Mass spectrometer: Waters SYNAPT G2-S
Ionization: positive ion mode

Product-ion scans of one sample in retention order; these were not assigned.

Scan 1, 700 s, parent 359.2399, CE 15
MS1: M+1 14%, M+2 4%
(103.999, 6)|(147.934, 5)|(150.043, 8)|(201.822, 7)|(249.850, 15)|(265.911, 5)|(316.035, 6)|(334.820, 5)|(346.370, 6)|(359.239, 100)

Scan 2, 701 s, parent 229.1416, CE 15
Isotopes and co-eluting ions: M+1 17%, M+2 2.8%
(131.060, 57)|(132.066, 100)|(161.093, 67)|(174.106, 55)|(174.127, 84)|(177.113, 55)|(185.100, 57)|(197.043, 53)|(210.942, 57)|(216.138, 57)

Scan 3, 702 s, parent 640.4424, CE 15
(184.887, 8)|(232.805, 9)|(232.895, 8)|(283.265, 8)|(310.821, 9)|(518.752, 10)|(595.486, 9)|(601.479, 14)|(615.405, 8)|(640.436, 100)

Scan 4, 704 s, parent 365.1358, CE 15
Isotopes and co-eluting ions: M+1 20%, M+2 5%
(109.027, 100)|(197.093, 68)|(228.022, 76)|(263.114, 73)|(286.263, 78)|(307.271, 54)|(309.134, 76)|(325.175, 57)|(335.155, 70)|(365.133, 57)

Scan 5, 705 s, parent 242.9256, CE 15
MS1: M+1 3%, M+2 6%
(104.944, 45)|(122.084, 39)|(124.087, 56)|(132.922, 41)|(150.091, 49)|(173.200, 49)|(193.787, 51)|(195.234, 68)|(205.233, 100)|(210.070, 41)

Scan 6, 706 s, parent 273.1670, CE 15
(126.957, 50)|(135.106, 36)|(145.043, 30)|(183.037, 36)|(201.043, 44)|(232.142, 42)|(241.934, 32)|(259.124, 31)|(266.775, 44)|(273.166, 100)

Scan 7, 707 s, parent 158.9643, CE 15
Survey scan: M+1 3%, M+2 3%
(115.057, 26)|(118.066, 45)|(142.069, 100)|(143.072, 49)|(145.077, 33)|(147.080, 33)

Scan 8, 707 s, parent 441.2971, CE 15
(170.946, 61)|(173.021, 87)|(212.982, 56)|(316.753, 56)|(332.256, 53)|(344.149, 68)|(358.150, 73)|(373.115, 55)|(373.123, 100)|(437.944, 56)

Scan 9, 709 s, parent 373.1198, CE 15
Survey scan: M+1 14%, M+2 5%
(103.984, 60)|(192.974, 100)|(248.750, 85)|(250.201, 60)|(255.228, 89)|(271.251, 60)|(302.186, 49)|(313.197, 74)|(316.009, 83)|(352.318, 51)

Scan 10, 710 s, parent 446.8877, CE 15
(106.953, 100)|(132.991, 25)|(277.149, 58)|(322.152, 28)|(369.300, 29)|(370.070, 69)|(407.141, 29)|(411.359, 30)|(432.274, 30)|(445.388, 23)

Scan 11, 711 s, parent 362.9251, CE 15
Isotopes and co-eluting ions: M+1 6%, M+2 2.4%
(124.075, 100)|(130.064, 91)|(161.022, 67)|(194.948, 52)|(241.163, 73)|(255.887, 73)|(269.716, 67)|(304.223, 58)|(320.094, 76)|(326.250, 94)

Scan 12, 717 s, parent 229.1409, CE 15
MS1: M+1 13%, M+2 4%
(107.866, 93)|(115.043, 54)|(120.054, 59)|(138.876, 58)|(145.968, 56)|(185.080, 100)|(200.056, 69)|(206.031, 66)|(223.955, 59)|(225.117, 76)

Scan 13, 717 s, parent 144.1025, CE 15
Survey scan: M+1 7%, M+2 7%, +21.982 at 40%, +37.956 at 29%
(103.957, 28)|(131.062, 37)|(131.071, 30)|(136.963, 66)|(144.100, 100)

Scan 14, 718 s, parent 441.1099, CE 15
(109.967, 47)|(139.917, 32)|(196.894, 53)|(227.204, 42)|(307.037, 24)|(339.190, 27)|(359.146, 51)|(373.127, 100)|(405.493, 71)

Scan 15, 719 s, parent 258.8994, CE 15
(123.056, 72)|(131.076, 56)|(132.080, 69)|(135.066, 52)|(145.077, 43)|(158.091, 100)|(161.107, 48)|(163.094, 56)|(203.113, 44)|(216.074, 50)

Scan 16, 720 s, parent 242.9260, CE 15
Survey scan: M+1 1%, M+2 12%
(101.986, 77)|(133.114, 100)|(168.934, 61)|(172.090, 91)|(178.856, 67)|(188.082, 77)|(191.943, 82)|(193.003, 91)|(201.195, 81)|(217.140, 63)

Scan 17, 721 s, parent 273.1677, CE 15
(145.080, 18)|(149.117, 12)|(160.102, 13)|(174.127, 19)|(177.151, 15)|(186.002, 13)|(199.111, 12)|(201.965, 12)|(212.068, 11)|(273.167, 100)

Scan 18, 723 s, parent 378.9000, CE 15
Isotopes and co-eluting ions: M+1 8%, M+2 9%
(134.096, 56)|(175.007, 41)|(184.892, 92)|(194.088, 38)|(222.107, 54)|(293.176, 41)|(322.152, 100)|(345.163, 54)

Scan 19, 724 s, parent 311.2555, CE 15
(135.094, 100)|(165.979, 33)|(168.098, 46)|(186.101, 100)|(187.113, 33)|(195.070, 52)|(198.089, 48)|(200.097, 89)|(216.180, 59)|(256.152, 50)

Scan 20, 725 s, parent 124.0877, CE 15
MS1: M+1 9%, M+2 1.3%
(100.032, 9)|(101.064, 9)|(107.062, 12)|(110.053, 12)|(116.890, 10)|(119.991, 15)|(120.846, 11)|(121.014, 9)|(124.089, 100)

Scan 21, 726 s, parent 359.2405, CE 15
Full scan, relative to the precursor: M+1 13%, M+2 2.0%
(158.965, 5)|(190.228, 4)|(190.932, 7)|(231.084, 4)|(300.106, 5)|(333.207, 4)|(339.722, 6)|(342.185, 9)|(343.167, 4)|(359.240, 100)

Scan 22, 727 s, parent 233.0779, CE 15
(117.073, 66)|(152.106, 49)|(159.066, 68)|(174.109, 51)|(175.131, 100)|(189.148, 62)|(191.099, 58)|(191.128, 43)|(204.173, 55)|(215.128, 49)

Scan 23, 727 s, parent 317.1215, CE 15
(131.086, 69)|(147.097, 46)|(182.097, 27)|(195.089, 33)|(198.076, 33)|(232.115, 41)|(256.206, 39)|(276.034, 26)|(302.137, 57)|(317.119, 100)

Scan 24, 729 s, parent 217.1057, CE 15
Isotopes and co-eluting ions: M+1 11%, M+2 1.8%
(117.047, 55)|(125.083, 78)|(133.099, 61)|(134.100, 55)|(134.967, 45)|(142.064, 55)|(158.095, 100)|(162.845, 76)|(173.110, 47)|(176.122, 43)

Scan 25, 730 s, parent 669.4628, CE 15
(224.024, 9)|(240.005, 6)|(280.897, 6)|(420.828, 7)|(491.450, 5)|(583.596, 8)|(625.128, 6)|(630.350, 12)|(633.266, 7)|(669.464, 100)

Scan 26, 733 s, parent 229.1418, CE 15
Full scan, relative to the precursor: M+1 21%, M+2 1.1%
(117.133, 70)|(120.035, 63)|(138.980, 65)|(148.089, 87)|(159.094, 100)|(174.989, 63)|(182.065, 76)|(197.044, 76)|(200.995, 96)|(205.844, 93)

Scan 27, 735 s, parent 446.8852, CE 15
(106.952, 100)|(184.890, 38)|(295.767, 44)|(311.124, 24)|(346.197, 23)|(360.220, 31)|(362.440, 31)|(391.019, 26)|(430.259, 24)|(441.356, 56)

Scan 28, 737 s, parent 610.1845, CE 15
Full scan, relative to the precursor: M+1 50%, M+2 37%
(147.066, 17)|(221.085, 40)|(222.089, 15)|(266.999, 58)|(281.051, 49)|(355.070, 100)|(356.070, 46)|(357.064, 16)|(400.987, 27)|(401.980, 16)

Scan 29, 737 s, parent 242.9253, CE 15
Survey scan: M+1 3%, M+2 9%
(120.079, 58)|(121.076, 100)|(124.086, 42)|(130.067, 74)|(143.070, 64)|(157.101, 66)|(159.058, 36)|(196.247, 49)|(203.125, 64)|(224.115, 68)

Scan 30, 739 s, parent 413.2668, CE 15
(105.068, 26)|(183.120, 41)|(205.192, 25)|(231.082, 46)|(241.922, 21)|(246.135, 21)|(369.011, 24)|(371.962, 51)|(373.112, 20)|(413.265, 100)

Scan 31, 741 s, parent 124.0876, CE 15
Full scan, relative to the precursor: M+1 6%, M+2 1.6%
(111.069, 70)|(124.090, 100)

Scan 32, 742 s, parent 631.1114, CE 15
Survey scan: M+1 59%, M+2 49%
(158.963, 8)|(226.953, 5)|(248.871, 4)|(254.861, 3)|(367.087, 4)|(424.725, 3)|(528.162, 5)|(550.280, 6)|(556.731, 4)|(631.109, 100)

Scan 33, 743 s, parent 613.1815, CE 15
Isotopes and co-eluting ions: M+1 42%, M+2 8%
(221.084, 78)|(266.998, 97)|(268.999, 81)|(281.053, 73)|(283.047, 100)|(355.073, 76)|(356.071, 54)|(357.065, 78)|(357.072, 65)|(358.067, 60)

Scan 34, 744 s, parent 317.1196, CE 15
(122.103, 20)|(131.059, 15)|(184.894, 43)|(186.122, 16)|(236.957, 25)|(248.099, 20)|(265.133, 19)|(271.117, 22)|(277.794, 17)|(317.118, 100)

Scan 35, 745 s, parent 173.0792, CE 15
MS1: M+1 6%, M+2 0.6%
(111.065, 49)|(115.055, 49)|(117.059, 100)|(120.831, 45)|(124.010, 78)|(124.091, 53)|(133.016, 55)|(136.016, 58)|(141.088, 44)|(159.848, 56)

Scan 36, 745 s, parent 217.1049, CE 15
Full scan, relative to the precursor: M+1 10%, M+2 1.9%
(138.103, 41)|(148.111, 45)|(159.093, 73)|(161.108, 45)|(172.114, 45)|(189.984, 86)|(201.116, 51)|(208.809, 45)|(215.125, 49)|(217.103, 100)

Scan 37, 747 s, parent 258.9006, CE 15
(115.053, 79)|(142.055, 65)|(146.070, 74)|(162.118, 88)|(163.108, 98)|(173.106, 100)|(176.072, 49)|(182.055, 47)|(186.129, 56)|(244.169, 67)

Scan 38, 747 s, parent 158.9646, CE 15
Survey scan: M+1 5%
(118.068, 56)|(118.927, 72)|(142.065, 69)|(143.069, 41)|(144.081, 100)|(144.136, 46)|(157.086, 58)

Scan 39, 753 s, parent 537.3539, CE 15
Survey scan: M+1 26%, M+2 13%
(256.990, 73)|(326.970, 73)|(329.910, 66)|(343.017, 73)|(353.833, 66)|(376.657, 66)|(425.422, 100)|(516.059, 75)|(527.601, 75)|(537.361, 97)

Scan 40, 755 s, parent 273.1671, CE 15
(158.092, 15)|(161.085, 17)|(170.058, 12)|(173.124, 12)|(189.070, 21)|(198.094, 17)|(198.101, 12)|(231.125, 21)|(273.164, 100)|(273.171, 82)

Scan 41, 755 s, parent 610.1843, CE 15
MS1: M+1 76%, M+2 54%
(221.082, 21)|(266.999, 93)|(281.051, 100)|(282.059, 22)|(326.962, 37)|(326.971, 37)|(355.060, 33)|(355.067, 32)|(355.077, 52)|(356.072, 23)

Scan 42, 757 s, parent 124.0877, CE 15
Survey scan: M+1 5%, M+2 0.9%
(104.107, 14)|(105.137, 15)|(110.107, 27)|(113.994, 19)|(114.856, 21)|(116.987, 15)|(120.995, 14)|(122.000, 48)|(124.087, 100)

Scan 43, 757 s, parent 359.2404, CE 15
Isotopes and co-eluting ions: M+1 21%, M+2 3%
(119.086, 8)|(187.011, 6)|(228.225, 6)|(287.918, 3)|(292.999, 3)|(296.707, 4)|(313.201, 5)|(337.979, 3)|(340.773, 5)|(359.238, 100)

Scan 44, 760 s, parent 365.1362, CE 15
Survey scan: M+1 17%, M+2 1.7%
(116.049, 44)|(134.982, 33)|(148.110, 48)|(171.097, 53)|(215.120, 41)|(224.030, 36)|(324.983, 48)|(327.181, 40)|(349.207, 47)|(365.133, 100)

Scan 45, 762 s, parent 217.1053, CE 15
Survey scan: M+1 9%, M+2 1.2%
(110.061, 74)|(117.056, 91)|(120.152, 100)|(127.161, 91)|(131.058, 78)|(144.067, 85)|(150.877, 91)|(160.912, 83)|(176.120, 89)|(182.098, 76)

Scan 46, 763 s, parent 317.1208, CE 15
(175.137, 19)|(202.886, 29)|(215.130, 38)|(228.736, 27)|(230.106, 18)|(237.113, 50)|(252.066, 23)|(257.227, 26)|(264.087, 22)|(317.123, 100)

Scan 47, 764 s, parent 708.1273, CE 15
(213.012, 35)|(216.927, 39)|(383.148, 40)|(413.298, 33)|(504.838, 34)|(650.258, 43)|(676.750, 43)|(684.064, 47)|(708.123, 100)|(708.138, 88)

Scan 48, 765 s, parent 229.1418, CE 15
(106.047, 60)|(125.079, 100)|(147.846, 69)|(154.185, 58)|(172.970, 73)|(177.138, 84)|(194.836, 84)|(199.035, 61)|(201.043, 69)|(213.114, 74)

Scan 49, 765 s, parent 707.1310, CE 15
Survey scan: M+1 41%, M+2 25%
(121.926, 12)|(257.051, 13)|(309.077, 14)|(401.247, 14)|(411.788, 13)|(435.470, 12)|(599.776, 21)|(679.007, 12)|(682.749, 13)|(707.134, 100)

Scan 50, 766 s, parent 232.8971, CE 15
(119.075, 72)|(131.071, 69)|(132.078, 61)|(147.094, 100)|(162.079, 67)|(177.113, 77)|(190.117, 72)|(190.145, 97)|(191.154, 100)|(217.118, 72)

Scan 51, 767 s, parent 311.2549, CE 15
(123.117, 49)|(152.045, 43)|(175.110, 65)|(176.067, 47)|(187.122, 47)|(200.117, 100)|(244.132, 73)|(251.130, 96)|(257.172, 45)|(296.357, 53)

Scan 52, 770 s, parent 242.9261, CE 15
(124.087, 100)|(147.091, 72)|(148.086, 52)|(158.093, 52)|(159.056, 62)|(162.099, 58)|(198.095, 50)|(203.154, 66)|(214.070, 50)|(227.165, 47)

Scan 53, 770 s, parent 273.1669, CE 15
(107.064, 22)|(122.098, 22)|(136.049, 12)|(161.101, 33)|(180.077, 15)|(196.109, 14)|(218.900, 15)|(228.153, 19)|(244.108, 21)|(273.169, 100)

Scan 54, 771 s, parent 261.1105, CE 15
(105.070, 56)|(107.060, 67)|(108.126, 100)|(136.051, 89)|(143.052, 62)|(148.112, 67)|(152.080, 56)|(191.162, 78)|(219.108, 96)|(243.096, 59)

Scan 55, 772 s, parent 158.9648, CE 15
(115.057, 100)|(156.079, 100)

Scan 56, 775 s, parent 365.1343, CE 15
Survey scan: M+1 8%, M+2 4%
(140.990, 24)|(147.966, 39)|(182.086, 51)|(224.051, 22)|(265.286, 20)|(324.116, 17)|(326.963, 39)|(349.201, 17)|(365.133, 100)

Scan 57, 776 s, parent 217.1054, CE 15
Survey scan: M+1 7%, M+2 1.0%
(130.941, 49)|(143.074, 55)|(151.101, 52)|(157.148, 82)|(163.963, 49)|(174.106, 55)|(175.925, 65)|(180.110, 49)|(185.008, 68)|(201.889, 100)

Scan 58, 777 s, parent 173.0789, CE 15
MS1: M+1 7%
(118.066, 32)|(128.064, 29)|(130.069, 28)|(132.085, 39)|(145.064, 32)|(146.095, 38)|(156.031, 46)|(156.085, 29)|(158.095, 100)|(160.086, 36)

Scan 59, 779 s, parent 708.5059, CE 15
(216.834, 35)|(439.197, 62)|(495.263, 100)|(496.267, 32)|(496.276, 32)|(551.325, 28)|(607.383, 53)|(618.396, 43)|(663.455, 60)|(664.447, 46)

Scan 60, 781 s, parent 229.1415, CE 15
(114.884, 100)|(117.057, 81)|(127.860, 70)|(150.816, 74)|(174.107, 69)|(177.807, 83)|(195.055, 69)|(198.946, 63)|(210.147, 74)|(210.202, 83)

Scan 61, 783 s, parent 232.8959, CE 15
(103.054, 42)|(107.059, 40)|(132.964, 40)|(133.100, 60)|(136.088, 54)|(148.086, 37)|(148.108, 100)|(151.090, 50)|(151.097, 37)|(194.127, 81)

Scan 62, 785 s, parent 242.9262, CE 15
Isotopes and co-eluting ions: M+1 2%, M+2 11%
(110.139, 100)|(122.895, 47)|(134.926, 40)|(165.116, 41)|(175.825, 43)|(188.903, 57)|(195.984, 41)|(197.096, 56)|(210.943, 47)|(214.260, 49)

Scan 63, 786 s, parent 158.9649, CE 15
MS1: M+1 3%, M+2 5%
(115.055, 100)|(117.072, 22)|(118.064, 46)|(132.081, 38)|(142.063, 31)|(147.079, 68)

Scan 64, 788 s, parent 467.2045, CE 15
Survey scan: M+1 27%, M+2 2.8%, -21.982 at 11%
(198.964, 49)|(198.969, 24)|(242.956, 35)|(281.040, 33)|(311.092, 100)|(355.073, 22)|(355.082, 31)|(399.176, 28)|(399.894, 18)|(467.206, 94)

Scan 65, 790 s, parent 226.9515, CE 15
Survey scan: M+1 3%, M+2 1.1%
(111.052, 55)|(142.162, 36)|(148.087, 100)|(160.091, 45)|(167.069, 40)|(185.097, 45)|(189.110, 58)|(190.121, 67)|(201.122, 53)|(209.030, 34)

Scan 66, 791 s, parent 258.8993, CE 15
(119.060, 52)|(135.093, 66)|(143.085, 45)|(185.103, 50)|(193.099, 43)|(198.118, 89)|(203.088, 55)|(216.177, 100)|(217.052, 59)|(243.115, 52)

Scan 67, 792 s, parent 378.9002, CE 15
(114.068, 87)|(133.103, 72)|(136.094, 97)|(159.049, 69)|(163.033, 69)|(197.161, 84)|(292.756, 94)|(361.156, 69)|(361.195, 100)|(373.398, 97)

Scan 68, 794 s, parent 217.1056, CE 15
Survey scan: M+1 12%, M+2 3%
(107.071, 73)|(133.079, 90)|(135.068, 79)|(144.071, 64)|(164.093, 70)|(191.086, 94)|(199.169, 76)|(200.110, 100)|(200.149, 70)|(210.051, 88)

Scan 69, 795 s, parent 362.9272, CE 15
(121.915, 46)|(157.050, 76)|(158.965, 46)|(172.115, 46)|(188.107, 43)|(226.949, 59)|(239.093, 46)|(244.152, 100)|(288.100, 78)|(307.156, 44)

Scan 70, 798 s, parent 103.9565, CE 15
(101.825, 100)

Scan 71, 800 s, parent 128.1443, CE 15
(122.709, 26)|(128.142, 100)

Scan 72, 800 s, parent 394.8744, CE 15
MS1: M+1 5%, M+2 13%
(148.088, 54)|(172.088, 37)|(189.115, 38)|(190.101, 34)|(208.111, 46)|(213.109, 46)|(254.146, 47)|(271.168, 100)|(337.178, 42)|(355.194, 34)

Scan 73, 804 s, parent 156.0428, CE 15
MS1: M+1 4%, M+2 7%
(100.956, 13)|(115.965, 100)|(116.062, 30)|(139.060, 23)

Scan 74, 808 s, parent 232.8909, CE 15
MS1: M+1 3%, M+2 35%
(118.963, 55)|(132.904, 85)|(133.911, 48)|(134.893, 100)|(136.892, 76)|(150.940, 70)|(151.863, 60)|(152.934, 37)|(195.932, 69)|(218.095, 39)

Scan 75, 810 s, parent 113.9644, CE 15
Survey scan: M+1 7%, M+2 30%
(101.071, 25)|(106.002, 25)|(107.083, 100)|(109.895, 32)

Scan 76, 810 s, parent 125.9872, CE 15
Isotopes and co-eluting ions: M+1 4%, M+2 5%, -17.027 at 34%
(102.036, 100)

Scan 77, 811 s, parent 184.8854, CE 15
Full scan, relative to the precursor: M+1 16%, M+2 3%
(102.897, 100)|(105.045, 51)|(113.994, 69)|(143.921, 65)|(145.913, 25)|(145.918, 43)

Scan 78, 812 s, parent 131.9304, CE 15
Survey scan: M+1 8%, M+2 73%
(101.724, 100)

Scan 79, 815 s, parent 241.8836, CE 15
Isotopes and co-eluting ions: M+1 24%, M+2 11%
(113.942, 100)|(114.962, 55)|(116.933, 85)|(121.901, 57)|(147.985, 82)|(158.944, 74)|(160.080, 93)|(170.053, 79)|(226.060, 87)|(237.138, 60)

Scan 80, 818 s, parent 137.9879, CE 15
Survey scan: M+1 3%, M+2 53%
(100.957, 31)|(105.094, 33)|(118.033, 18)|(121.108, 15)|(135.142, 100)|(135.998, 18)

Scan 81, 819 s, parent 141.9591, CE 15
(112.370, 30)|(113.105, 100)|(120.026, 21)|(127.884, 26)|(128.796, 10)

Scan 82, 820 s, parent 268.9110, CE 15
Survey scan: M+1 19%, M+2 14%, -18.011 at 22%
(115.963, 66)|(132.903, 62)|(132.908, 71)|(148.923, 88)|(149.906, 100)|(156.890, 58)|(166.932, 73)|(172.863, 51)|(187.880, 73)|(189.846, 49)

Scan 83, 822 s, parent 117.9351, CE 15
(107.698, 100)

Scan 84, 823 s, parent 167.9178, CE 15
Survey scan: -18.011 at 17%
(107.476, 48)|(111.780, 57)|(112.957, 65)|(128.065, 67)|(128.969, 100)

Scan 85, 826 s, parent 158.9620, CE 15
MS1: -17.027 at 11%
(130.064, 100)

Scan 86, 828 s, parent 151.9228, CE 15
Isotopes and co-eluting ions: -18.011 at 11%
(111.969, 21)|(113.965, 100)|(114.226, 10)

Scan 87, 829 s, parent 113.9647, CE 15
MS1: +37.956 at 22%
(104.942, 71)|(105.103, 100)|(110.929, 96)

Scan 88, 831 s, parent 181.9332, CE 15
(116.933, 59)|(126.093, 46)|(144.941, 100)|(150.917, 36)|(163.024, 51)

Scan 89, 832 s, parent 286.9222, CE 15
(111.892, 7)|(155.894, 10)|(167.916, 8)|(172.862, 8)|(184.940, 8)|(209.874, 100)|(212.872, 17)|(227.884, 20)|(229.875, 12)|(235.856, 8)

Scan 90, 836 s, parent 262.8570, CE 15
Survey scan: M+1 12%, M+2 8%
(115.907, 11)|(132.906, 53)|(133.913, 100)|(150.915, 18)|(151.917, 12)|(151.924, 87)|(153.913, 18)|(164.886, 11)|(205.841, 10)|(244.825, 10)

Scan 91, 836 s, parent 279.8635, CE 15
(113.909, 44)|(118.919, 44)|(132.905, 54)|(134.099, 67)|(152.922, 44)|(173.050, 49)|(181.915, 48)|(201.046, 100)|(206.825, 52)|(275.755, 43)

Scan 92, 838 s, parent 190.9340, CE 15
(107.051, 100)|(110.922, 37)|(111.970, 44)|(122.900, 70)|(135.042, 54)|(140.054, 33)|(150.913, 48)|(168.926, 33)|(170.910, 30)

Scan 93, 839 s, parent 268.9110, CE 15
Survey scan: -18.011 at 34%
(132.904, 100)|(150.912, 77)|(150.918, 58)|(175.893, 78)|(192.873, 65)|(195.911, 56)|(204.877, 84)|(208.879, 84)|(210.882, 96)|(251.955, 62)

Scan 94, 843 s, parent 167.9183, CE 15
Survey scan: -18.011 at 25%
(110.960, 30)|(113.965, 100)|(130.970, 34)|(132.906, 32)|(152.062, 51)

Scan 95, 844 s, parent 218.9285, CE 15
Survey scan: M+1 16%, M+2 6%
(114.959, 30)|(118.921, 29)|(120.953, 36)|(132.908, 37)|(133.912, 100)|(136.932, 66)|(143.073, 38)|(143.861, 37)|(151.923, 47)|(175.942, 46)

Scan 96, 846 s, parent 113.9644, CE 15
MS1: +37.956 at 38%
(102.078, 100)|(103.991, 47)|(107.260, 31)

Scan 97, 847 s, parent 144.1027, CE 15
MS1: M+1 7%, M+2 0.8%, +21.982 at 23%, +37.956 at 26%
(102.954, 21)|(144.100, 54)|(144.104, 100)

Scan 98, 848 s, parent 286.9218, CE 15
(192.870, 40)|(209.872, 100)|(209.877, 96)|(210.873, 54)|(210.883, 22)|(211.868, 29)|(211.875, 31)|(212.870, 19)|(227.886, 61)|(263.904, 21)

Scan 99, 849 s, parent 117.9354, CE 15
(100.743, 47)|(107.161, 68)|(109.785, 100)|(111.049, 55)|(111.270, 52)

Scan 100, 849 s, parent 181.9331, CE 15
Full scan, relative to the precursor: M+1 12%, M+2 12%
(100.918, 63)|(100.958, 100)|(122.948, 37)|(126.094, 46)|(136.969, 34)|(149.913, 76)|(165.075, 37)|(176.898, 51)

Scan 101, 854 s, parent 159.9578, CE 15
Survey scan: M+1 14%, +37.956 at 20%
(131.057, 100)

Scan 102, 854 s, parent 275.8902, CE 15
(111.892, 33)|(132.904, 70)|(133.912, 80)|(144.864, 40)|(149.908, 69)|(150.917, 44)|(151.920, 44)|(167.919, 100)|(195.912, 49)|(225.879, 45)

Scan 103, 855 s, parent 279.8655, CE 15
(150.083, 40)|(151.924, 59)|(162.877, 31)|(172.864, 49)|(173.861, 35)|(180.920, 30)|(201.048, 100)|(202.859, 30)|(230.871, 65)|(234.847, 32)

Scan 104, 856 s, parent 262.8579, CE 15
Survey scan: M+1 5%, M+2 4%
(118.923, 44)|(132.905, 64)|(133.912, 100)|(134.916, 20)|(150.889, 20)|(151.881, 18)|(151.926, 32)|(151.978, 16)|(169.935, 39)|(198.931, 19)

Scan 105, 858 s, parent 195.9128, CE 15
(113.962, 100)|(117.933, 49)|(120.952, 31)|(138.962, 25)|(139.961, 62)

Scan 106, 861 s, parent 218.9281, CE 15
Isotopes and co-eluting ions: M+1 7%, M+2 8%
(118.921, 100)|(120.954, 19)|(121.017, 18)|(136.934, 40)|(138.966, 34)|(144.864, 28)|(146.061, 29)|(151.921, 60)|(177.985, 14)|(213.877, 16)

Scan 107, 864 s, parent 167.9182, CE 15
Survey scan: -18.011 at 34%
(110.964, 39)|(112.957, 100)|(123.960, 71)|(126.022, 27)|(127.961, 45)

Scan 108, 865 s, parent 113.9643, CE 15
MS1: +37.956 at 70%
(104.488, 79)|(107.755, 79)|(111.280, 100)

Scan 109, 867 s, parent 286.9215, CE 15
(132.904, 14)|(160.204, 10)|(191.866, 12)|(192.872, 10)|(209.874, 100)|(210.872, 10)|(210.879, 26)|(212.870, 15)|(212.879, 15)|(227.886, 55)

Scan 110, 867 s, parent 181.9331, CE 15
(124.894, 68)|(151.427, 100)

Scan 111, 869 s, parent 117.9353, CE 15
(106.890, 100)

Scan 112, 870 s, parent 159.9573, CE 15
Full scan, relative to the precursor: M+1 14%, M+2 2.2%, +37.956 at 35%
(133.066, 100)

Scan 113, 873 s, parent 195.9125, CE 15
(105.851, 48)|(113.941, 39)|(113.965, 85)|(118.920, 100)|(132.045, 44)|(139.925, 41)|(142.924, 37)|(156.973, 44)|(157.932, 59)|(175.923, 63)

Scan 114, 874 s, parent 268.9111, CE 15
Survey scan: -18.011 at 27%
(132.908, 100)|(150.912, 61)|(166.933, 50)|(166.939, 40)|(192.869, 52)|(194.912, 40)|(210.881, 96)|(212.870, 76)|(228.887, 51)|(250.092, 41)

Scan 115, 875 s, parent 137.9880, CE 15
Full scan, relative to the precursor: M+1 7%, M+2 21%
(103.632, 55)|(116.642, 74)|(117.067, 100)

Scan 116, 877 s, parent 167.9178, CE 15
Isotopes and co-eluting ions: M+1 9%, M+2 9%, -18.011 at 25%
(106.105, 87)|(123.956, 100)|(152.245, 70)

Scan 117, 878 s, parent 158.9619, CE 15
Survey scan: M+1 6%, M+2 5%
(107.050, 100)

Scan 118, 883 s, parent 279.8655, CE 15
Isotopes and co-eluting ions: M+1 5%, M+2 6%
(156.888, 27)|(157.897, 37)|(157.964, 38)|(173.877, 34)|(189.897, 30)|(201.051, 100)|(209.878, 38)|(220.031, 35)|(228.882, 25)|(239.875, 29)
